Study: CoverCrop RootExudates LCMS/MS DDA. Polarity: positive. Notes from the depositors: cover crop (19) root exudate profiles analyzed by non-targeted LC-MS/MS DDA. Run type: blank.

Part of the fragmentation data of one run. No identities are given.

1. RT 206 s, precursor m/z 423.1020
dominant, over 20%: 57.0744 102.0505 116.0715 161.0689 169.0625 172.1066 177.0448 180.1121 189.1301 214.1139 216.0457 217.0264 244.1484 244.1597 246.1105 248.1074 273.0867 281.1258 282.0866 290.3464 328.1162 363.1430 364.2030 378.1615 388.1478 394.1674 405.1817 406.1795

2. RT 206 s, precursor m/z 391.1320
dominant, over 20%: 199.0994 215.0505 217.1028 228.1093 268.1429 276.0313 281.0963 348.2681 357.2165
intermediate, 5 to 20%: 111.0484 114.0935 116.0719 192.1019 193.0332 193.0864 201.1252 208.1408 218.0764 225.0554 237.0918 237.1240 249.1367 260.1314 286.0807 287.1299 305.1572 312.2244 375.2212

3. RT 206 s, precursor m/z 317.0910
dominant, over 20%: 88.0527 138.0586 140.9939 146.1018 149.1416 158.0881 159.0547 169.0239 173.0541 176.0491 186.1369 189.0810 190.0966 192.1136 203.0574 212.1004 214.0373 229.0663 236.1050 244.1283 249.8825 258.1632 259.0923 259.1240 272.1947 273.1609 277.1920 285.0310

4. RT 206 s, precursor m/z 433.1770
dominant, over 20%: 145.0725 170.0165 170.9862 172.1335 187.0644 201.0863 201.1006 201.1103 204.1394 209.0779 215.0548 215.0926 217.0844 223.1471 236.1534 242.0860 243.0730 246.1798 257.0960 258.0771 263.0725 297.1111 307.1319 369.0204 370.2824 379.0885 381.2212 396.0909

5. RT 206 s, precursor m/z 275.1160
dominant, over 20%: 83.9802 94.0702 107.0534 115.0153 118.0629 120.0075 125.0950 129.0599 143.1238 148.0808 158.0911 158.1062 166.1241 184.1363 188.0307 189.1366 191.1606 194.0811 194.1307 201.0725 211.0749 229.1004 260.0606
intermediate, 5 to 20%: 103.0533 121.0263 129.0688 180.1471 187.1102

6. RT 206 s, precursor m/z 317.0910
dominant, over 20%: 112.1115 123.0336 236.0394 236.1115 244.1052 273.1967
intermediate, 5 to 20%: 107.0535 108.0426 109.1006 110.0042 111.0251 139.0703 151.0917 165.1324 168.0125 173.1025 176.0735 183.1222 200.1057 209.1369 223.9017 230.1677 235.0784 236.0907 239.1130 271.2413 282.0391 299.0927

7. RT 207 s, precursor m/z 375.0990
dominant, over 20%: 72.0825 108.0506 109.1061 111.0882 120.0873 133.1098 136.1131 153.0979 157.1086 164.1098 166.8992 171.0770 172.1362 180.0965 191.0874 199.0979 205.1333 229.1652 232.1543 238.1838 243.0935 277.2008 283.0761 293.1194 294.1198 317.1257 334.1194 340.1970

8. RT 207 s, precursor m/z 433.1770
dominant, over 20%: 433.1749
intermediate, 5 to 20%: 87.0549 127.0356 135.0487 150.0547 189.0899 192.1288 201.0967 201.1155 202.0540 207.1045 209.0771 219.1318 225.1525 227.1045 255.0875 256.1910 271.0432 271.1163 328.1517 332.1078 335.1821 358.2113 378.1856 379.1332 389.1785 415.1748 416.1654

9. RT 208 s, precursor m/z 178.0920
dominant, over 20%: 96.0463 97.0455
intermediate, 5 to 20%: 51.0264 68.0500 77.0476 91.0514 96.9631 107.0845 115.0561 123.0976
minor, up to 5%: 56.9637 83.0852 92.9661 93.0712 96.0667 96.9343 96.9400 103.0602 105.0404 118.0601 133.0244 135.0209 136.0272 137.9886 147.0901 160.1153 160.8521 163.0337

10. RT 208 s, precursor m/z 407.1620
dominant, over 20%: 107.0347 119.0540 149.0314 164.1152 172.0577 206.1306 210.1102 282.1390 305.1545 319.1362 323.2053 336.0695 363.1606 364.1665 365.1235 390.2104
intermediate, 5 to 20%: 190.1318 195.0817 196.1449 243.1160 247.1068 252.1391 323.1917 334.1438 361.1769 371.2175 377.1762 383.4201

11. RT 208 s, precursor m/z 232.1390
dominant, over 20%: 144.0849 158.0939 158.1021 172.1132 214.1578
intermediate, 5 to 20%: 106.0566 106.0677 108.0849 120.0090 126.0444 137.0711 145.0949 146.0926 156.0787 157.0845 157.0918 159.1055 159.1104 163.1240 170.0937 171.1076 173.1108 173.1364 174.1240 184.1058 184.1142 199.1439 214.1682

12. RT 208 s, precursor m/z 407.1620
dominant, over 20%: 147.1147 148.0851 160.0941 196.1324 211.1179 246.1357 249.0735 263.1266 268.0995 305.1569 319.1363 320.1472 323.1906 323.2109 345.1013 363.1535 363.1668
intermediate, 5 to 20%: 105.0670 141.1128 163.1129 165.0598 170.1239 181.1030 303.9707 389.2217

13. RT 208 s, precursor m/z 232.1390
dominant, over 20%: 158.0968 159.1026 172.1073 172.1136 214.1566
intermediate, 5 to 20%: 91.0571 132.0741 134.0968 137.0482 143.0765 144.0805 145.0851 145.0942 146.0866 146.0955 150.1069 153.0726 157.0961 170.0931 173.0745 173.1183 174.1240 184.1105 187.1245 198.0281 199.1477 215.1684
minor, up to 5%: 203.0862

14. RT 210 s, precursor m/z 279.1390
dominant, over 20%: 120.0806 201.0454
intermediate, 5 to 20%: 86.0980 103.0564 121.0861 202.0492
minor, up to 5%: 182.1252

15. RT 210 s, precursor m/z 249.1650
dominant, over 20%: 69.0457 151.1240 151.1344 167.1198
intermediate, 5 to 20%: 79.0537 81.0707 91.0062 105.0671 111.0527 122.0676 123.0550 132.9048 151.0431 158.0925 159.0901 167.0806 168.1164 214.1618 232.1072
minor, up to 5%: 70.0414 107.0475 111.0441 119.0860 132.0878 133.9135 134.0241 146.0434 214.1414

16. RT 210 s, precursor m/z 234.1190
dominant, over 20%: 107.0490 116.0510 134.0598 152.0696
intermediate, 5 to 20%: 81.0742 86.1009 106.0628 107.0577 133.0589 135.0467 135.0627 137.0454 153.0687 159.0857 191.1407 219.1262
minor, up to 5%: 83.9776 98.0963 109.0787 123.0228 172.1127 174.1356 201.1265 204.1261 215.1339 217.0657 217.1301 217.1825

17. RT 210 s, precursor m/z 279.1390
dominant, over 20%: 120.0799 201.0464
intermediate, 5 to 20%: 86.0956 103.0555 173.0514 202.0497
minor, up to 5%: 69.0024 86.1052 121.0807 175.0944

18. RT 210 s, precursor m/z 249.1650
dominant, over 20%: 69.0460 151.1234 167.1195
intermediate, 5 to 20%: 87.0312 96.0678 98.1021 107.0529 122.0634 123.0580 123.0631 136.0649 136.0706 138.0919 149.0744 149.1054 150.0941 167.0858 167.9206 168.0894 168.1209 177.0993 186.1343 188.1444 204.1059 204.1419 221.1491 231.0803 232.1695

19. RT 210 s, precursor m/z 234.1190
dominant, over 20%: 134.0602
intermediate, 5 to 20%: 106.0672 107.0467 107.0558 107.0756 116.0479 116.0540 135.0427 140.0643 146.1010 149.0607 152.0670 152.0757 160.1142
minor, up to 5%: 84.9642 86.0950 89.0450 92.0530 94.0576 108.9987 117.0693 124.9920 133.0844 134.1049 135.0539 187.0630 188.1454 190.0728

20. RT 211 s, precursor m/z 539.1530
dominant, over 20%: 100.1135 112.1139 113.0496 120.0832 173.0953 257.0484 266.0258 283.1166 289.1873 290.1459 357.1516 367.2388 389.1667 391.1156 415.4525 420.2439 427.1693 434.1010 434.1995 442.0663 449.1337 458.3038 499.0882 509.2594 515.9691 522.2336 522.3456 530.2545

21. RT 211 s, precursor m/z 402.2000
dominant, over 20%: 103.0393 134.0920 175.0612 188.0942 191.1238 212.1403 231.1567 310.1826 311.0208 343.8569 384.1982
intermediate, 5 to 20%: 87.0451 89.0586 90.0695 119.0959 131.0763 202.0402 209.1078 212.0396 213.1044 213.1979 269.1116 275.1574 282.1538 306.1713 333.1603 339.1004 366.2097

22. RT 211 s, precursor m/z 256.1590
dominant, over 20%: 93.0730 95.0835 95.0892
intermediate, 5 to 20%: 67.0561 83.0863 91.0558 98.0753 111.0848 112.1148 130.0655 138.0910 154.0826 174.0577 174.0649 209.0765
minor, up to 5%: 55.0504 80.0601 92.0553 96.0945 97.0642 117.0175 120.9632 128.0520 138.1015 174.0121 181.0804 210.0872 214.1546

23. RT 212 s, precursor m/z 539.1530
dominant, over 20%: 72.0800 195.1178 203.1066 215.1084 224.0716 241.0165 247.1521 262.1107 275.1071 276.1175 292.0891 324.1735 335.1183 337.0569 340.1259 340.1554 349.2064 355.1383 356.1783 379.2171 419.2218 446.6944 457.0219 476.1322 478.1667 481.2501 496.2612 503.2101

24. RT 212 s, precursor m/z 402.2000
dominant, over 20%: 89.0593 103.0392 133.0820 133.0887 175.1051
intermediate, 5 to 20%: 104.0527 110.0625 118.0974 126.0579 131.0703 147.0661 147.1015 169.0232 209.1448 227.0522 232.0253 237.1467 239.0943 296.1006 302.0918 303.2156 321.1478 321.8997 333.1251 358.1977 363.1539 384.2012 384.2377

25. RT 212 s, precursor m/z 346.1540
dominant, over 20%: 98.0673 108.0416 108.0474 108.0844 110.0667 126.0576 189.1656 190.1244 199.0774 231.0961 310.1734 328.1743
intermediate, 5 to 20%: 69.0320 81.0709 97.0323 99.0670 109.0476 110.0995 112.1094 131.0625 161.1118 191.1239 201.1389 205.1628 228.0945 299.1448 301.1374 330.1975

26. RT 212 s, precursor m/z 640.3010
dominant, over 20%: 532.2420 604.2980 622.3081 623.3032 623.3329 640.3089
intermediate, 5 to 20%: 108.0820 190.1160 191.1282 311.1592 364.1800 377.0991 473.2330 496.2356 508.1233 514.2419 523.7725 550.2509 577.1512 586.2863 623.2354
minor, up to 5%: 147.0814 243.0733 360.0465 496.2207 534.5951 596.3113 622.1890

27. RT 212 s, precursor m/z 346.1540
dominant, over 20%: 108.0473 108.0824 126.0563 190.1201 208.1339 212.0043 328.1759
intermediate, 5 to 20%: 81.0726 83.0815 110.0838 127.0580 147.1086 158.1642 173.0858 182.1212 186.0772 205.1301 209.1544 213.0663 231.0858 231.0974 250.0703 250.1345 252.0903 265.1624 299.1437 310.1715 311.1206

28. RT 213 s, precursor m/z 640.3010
dominant, over 20%: 190.1212 228.9110 229.1029 514.2468 586.2945 604.3029 622.3120 623.2986
intermediate, 5 to 20%: 146.0552 190.1321 245.0379 251.0954 261.0547 281.1786 306.1255 323.1655 344.2256 397.1486 477.1145 478.0087 513.8693 532.2515 554.0162 554.6763 559.2479 577.0229 586.2737 623.2475

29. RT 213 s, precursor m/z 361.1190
dominant, over 20%: 133.0963 174.1532 261.1288 299.1529
intermediate, 5 to 20%: 116.0706 134.1009 138.0637 156.1012 158.1099 161.1013 164.0374 172.1465 179.0402 216.1501 227.0285 231.0783 243.1227 245.0754 251.0279 257.1011 257.1744 257.1956 275.1035 279.1131 287.1433 300.1605 320.1052 344.1465

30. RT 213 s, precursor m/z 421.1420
dominant, over 20%: 231.0859 319.1344 363.1633 375.2372
intermediate, 5 to 20%: 130.9907 152.1286 162.0606 225.0928 242.1418 251.1178 281.0463 300.1014 301.1159 303.9238 317.2040 320.1459 333.1215 357.0537 363.0454 363.0628 364.1814 377.0708 393.2458 393.2620 394.2378 401.4657 404.1464 419.1210
